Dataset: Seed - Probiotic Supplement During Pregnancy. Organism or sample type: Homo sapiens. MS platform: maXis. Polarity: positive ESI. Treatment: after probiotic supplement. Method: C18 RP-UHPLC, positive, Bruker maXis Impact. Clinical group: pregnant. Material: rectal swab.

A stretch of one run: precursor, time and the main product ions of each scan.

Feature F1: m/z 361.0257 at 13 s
162.074	100
203.048	88
180.085	79
143.018	69
127.036	53
245.045	49
104.990	48
230.005	48
173.029	40
185.026	39
183.046	36
257.055	34
116.994	34
155.018	34

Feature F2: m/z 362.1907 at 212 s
362.192	100
227.058	23
245.067	15
163.077	15

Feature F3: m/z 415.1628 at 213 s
245.068	100
227.057	85
263.079	48
209.048	30
228.061	12
246.072	11
415.162	7
153.022	5
171.032	4
264.083	4
189.042	3

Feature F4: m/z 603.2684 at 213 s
415.163	100
245.068	44
227.058	34
263.079	31
416.167	21
246.073	5
417.167	5
264.082	4
228.062	3
433.175	3

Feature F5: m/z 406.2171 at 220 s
406.216	100
149.061	5

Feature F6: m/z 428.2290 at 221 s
428.229	100
425.721	3
425.216	3
233.070	2
133.087	2
89.057	2
163.078	1

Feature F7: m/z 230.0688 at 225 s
160.990	100
105.032	97
179.000	88
197.010	60
149.058	36
215.022	27
145.016	14
147.981	13
165.992	11
77.038	10
100.990	8
117.000	8
184.002	7
161.993	7

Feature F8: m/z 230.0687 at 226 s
160.990	100
105.032	84
179.001	73
197.010	47
149.058	33
215.020	23
165.994	15
77.037	8
147.982	8
184.004	8
145.015	6
163.027	6
100.990	5
119.002	5

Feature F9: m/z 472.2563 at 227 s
472.256	100
233.078	4
469.749	4
469.244	4
261.108	3
263.124	2
133.084	2
177.109	2
105.032	1
277.092	1
89.058	1
240.108	1
470.258	1
263.076	1

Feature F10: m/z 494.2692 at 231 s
494.269	100
491.261	3
491.761	1
133.086	1
233.071	1
177.109	1
89.059	1
492.263	1
251.161	1

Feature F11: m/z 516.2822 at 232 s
516.283	100
305.134	2
513.777	2
513.274	2
133.084	1
514.281	1
177.114	1
89.059	1
233.074	1

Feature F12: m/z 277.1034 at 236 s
277.103	100
107.048	11
191.059	5
173.047	5
179.001	3
133.067	3

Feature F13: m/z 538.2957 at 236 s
538.296	100
535.289	4
277.097	3
477.251	2
89.059	1
536.284	1
535.784	1

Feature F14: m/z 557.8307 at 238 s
133.085	100
337.107	82
555.201	69
259.084	63
249.150	58

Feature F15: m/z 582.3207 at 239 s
582.322	100
579.309	2
579.817	1
133.085	1
580.315	1
89.056	1

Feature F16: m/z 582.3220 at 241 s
582.322	100
133.085	11
365.130	8
89.058	5
237.108	4
146.091	4
102.068	4
124.077	4
366.137	3
177.114	3
579.316	2
80.055	2

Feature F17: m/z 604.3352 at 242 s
604.336	100
133.086	3
602.325	2
217.076	1
365.130	1
602.830	1
601.833	1

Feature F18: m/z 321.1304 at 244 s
321.130	100
133.064	4

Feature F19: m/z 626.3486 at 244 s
623.033	100
626.349	58
624.035	28
541.012	12
133.083	4
542.006	3
477.002	3
622.032	3
540.008	3

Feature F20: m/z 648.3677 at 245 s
648.366	100
337.106	12
233.078	4
133.085	2
645.359	2
338.116	2
645.845	1

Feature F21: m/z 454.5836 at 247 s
452.915	100
452.279	82
140.069	60
353.064	53

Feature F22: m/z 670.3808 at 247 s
670.379	100
133.085	3
667.361	3
177.117	3

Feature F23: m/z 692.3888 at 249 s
692.388	100
133.084	7
622.028	4

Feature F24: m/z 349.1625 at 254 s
349.159	100
333.199	15
205.084	8
167.070	6
347.190	6
177.054	5

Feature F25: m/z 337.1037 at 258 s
335.183	100
337.102	25
71.049	3
80.944	3

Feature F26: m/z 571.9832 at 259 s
571.984	100
365.133	18
337.101	18
570.311	12
177.111	8
133.085	8
569.960	6

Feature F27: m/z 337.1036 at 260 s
335.182	100
337.106	16
197.012	3

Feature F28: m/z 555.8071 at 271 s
261.109	100
262.113	22
295.084	19
315.047	17
277.073	13
313.094	12
333.061	10
160.988	9
323.082	8
178.999	7
197.009	6
133.085	5
124.077	5
215.020	5

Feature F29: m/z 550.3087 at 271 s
295.085	100
331.061	90
313.050	73
277.074	60
313.094	60
179.001	47
160.991	42
197.010	25
315.049	24
333.056	22
296.088	20
215.019	19
261.108	11
314.050	11

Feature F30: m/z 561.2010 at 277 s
323.079	100
295.084	41
341.091	29
261.108	28
313.095	25
277.074	25
160.990	24
324.083	19
197.011	18
179.000	18
215.022	10
262.112	7
296.089	6
342.092	5

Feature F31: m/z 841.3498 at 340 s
841.345	100
781.328	28
782.325	22
721.309	16
661.283	11
481.216	9
601.253	7
722.322	5
721.265	5

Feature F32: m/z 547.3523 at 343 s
547.346	100
545.368	19
337.105	16
233.076	4
338.104	4

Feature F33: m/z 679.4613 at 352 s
679.461	100
365.134	3
337.105	3
677.456	1
311.124	1
363.125	1
437.214	1
366.135	1
338.110	1
594.243	1
233.081	1
381.131	1
444.059	1
201.081	1

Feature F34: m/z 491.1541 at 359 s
334.096	100
149.059	84
105.033	53
475.107	51
371.081	22
476.111	15
160.990	14
179.001	11
335.099	11
267.054	10
150.062	9
249.043	8
197.012	8
389.091	6

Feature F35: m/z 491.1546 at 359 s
149.059	100
334.096	99
105.032	70
475.107	56
371.080	23
160.990	18
476.110	16
179.001	14
267.054	11
197.011	11
249.043	11
335.098	10
150.062	9
389.091	7

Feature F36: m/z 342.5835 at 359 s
105.032	100
149.059	58
265.013	14
220.989	11
283.027	10
194.974	10
239.001	10
212.984	9
106.036	8
176.999	7
182.973	6
150.062	6
204.970	5
77.038	4

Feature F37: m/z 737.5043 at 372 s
737.506	100
734.324	3
735.328	1
734.262	1
337.105	1

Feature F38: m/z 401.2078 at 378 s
401.207	100
345.145	40
346.153	11
271.073	9
289.082	7
163.071	6
312.190	5
149.061	4
261.113	4

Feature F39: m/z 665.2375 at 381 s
663.432	100
337.105	42
351.119	28
352.124	10
338.112	7
650.643	4

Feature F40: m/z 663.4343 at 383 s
663.432	100
345.181	84
346.187	23
661.400	17
337.106	17
539.189	6
347.192	4
289.113	3

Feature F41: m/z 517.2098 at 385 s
149.058	100
233.079	28
459.249	25
105.033	17
150.063	10
193.087	8
460.252	8
234.082	6
104.106	5
515.294	5
146.982	5
515.370	4
313.272	4
345.202	3

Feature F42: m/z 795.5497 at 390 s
795.550	100
407.184	2
792.477	1
377.225	1
793.497	1
792.978	1
793.442	1
227.124	1

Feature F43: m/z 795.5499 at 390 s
795.549	100
793.468	2
451.175	2
792.473	2
365.142	2
792.969	1

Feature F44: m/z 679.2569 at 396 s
676.405	100
676.910	75
337.107	72
677.410	40
365.138	36
338.109	13
366.141	9
163.075	7
371.164	6
379.121	4
125.134	4
625.121	4

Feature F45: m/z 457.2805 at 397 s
457.281	100
454.193	22
455.197	8
416.358	5
419.188	3
373.163	2
105.035	2
417.357	1
437.200	1

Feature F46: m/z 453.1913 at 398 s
453.191	100
331.153	5
371.165	5
430.200	5
369.166	4
419.178	3
401.165	3
365.151	3
383.160	3
136.920	2
437.195	2
412.193	2
438.195	2
372.170	1

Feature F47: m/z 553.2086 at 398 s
553.208	100
149.060	34
333.098	6
150.064	4
105.033	3
431.172	2
550.325	2
193.086	1
334.100	1

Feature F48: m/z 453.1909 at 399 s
453.191	100
136.922	66
154.933	48
369.164	46
333.141	37
351.152	28
172.943	18
331.150	14
419.178	10
337.206	9
401.167	8
365.147	6
334.142	6
190.954	5

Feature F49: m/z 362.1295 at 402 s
105.033	100
163.076	57
160.991	23
179.002	17
197.013	14
243.100	11
106.037	9
164.078	7
215.023	6

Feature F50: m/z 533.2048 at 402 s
163.076	100
105.033	89
503.142	84
362.130	49
381.103	36
399.115	34
504.146	26
301.110	25
521.153	14
160.991	13
164.079	11
179.002	10
382.108	8
400.118	8

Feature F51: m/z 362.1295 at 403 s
105.033	100
163.075	55
160.991	22
179.002	18
197.013	15
243.100	12
106.037	9
164.078	8
215.024	7

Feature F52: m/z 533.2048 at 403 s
163.075	100
105.033	77
503.142	67
362.130	41
381.104	31
399.114	29
504.145	22
301.110	22
160.990	12
149.060	12
164.078	11
521.151	11
179.002	9
400.118	7

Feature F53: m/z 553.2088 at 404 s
553.208	100
333.097	41
431.171	22
334.099	6
432.174	5
551.323	4
551.661	3
233.080	2
105.033	2
163.073	2
89.060	2
133.089	2
335.105	2
550.334	1

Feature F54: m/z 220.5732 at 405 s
105.033	100
179.002	56
160.991	46
197.012	29
77.038	18
215.021	12
147.984	9
165.994	7
212.984	6
95.050	6
180.011	5
106.036	4
184.005	4
117.002	4

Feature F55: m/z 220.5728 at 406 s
105.033	100
160.990	53
197.012	35
179.002	29
215.026	19
165.994	13
77.040	12
147.981	10
106.038	7
118.980	5
128.963	5
180.010	5
95.049	5
184.002	4

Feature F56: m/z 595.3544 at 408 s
595.353	100
593.347	8
593.681	8
133.086	3
89.060	3
451.234	2
407.208	2
177.112	2
247.207	2
495.260	1
144.076	1
121.065	1
124.080	1
287.146	1

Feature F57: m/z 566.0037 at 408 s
566.001	100
563.996	12
564.329	10
133.085	4
121.065	3
89.059	3
177.112	3
451.231	2
407.208	2
495.262	1
247.206	1
144.077	1
124.080	1
147.080	1

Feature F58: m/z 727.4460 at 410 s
727.444	100
133.086	4
177.113	2
247.208	2
89.060	2
724.939	1
291.233	1
724.437	1
124.081	1
121.065	1
165.091	1
725.438	1
102.068	1
146.094	1

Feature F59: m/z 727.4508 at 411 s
727.449	100
133.087	2
89.060	1
247.210	1
177.115	1
724.438	1
724.945	1
291.237	1
121.066	1
725.450	1
124.082	1

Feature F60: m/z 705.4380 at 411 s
705.436	100
133.087	2
247.210	1
365.143	1
89.060	1
702.428	1
177.114	1
702.928	1
291.238	1
121.066	1
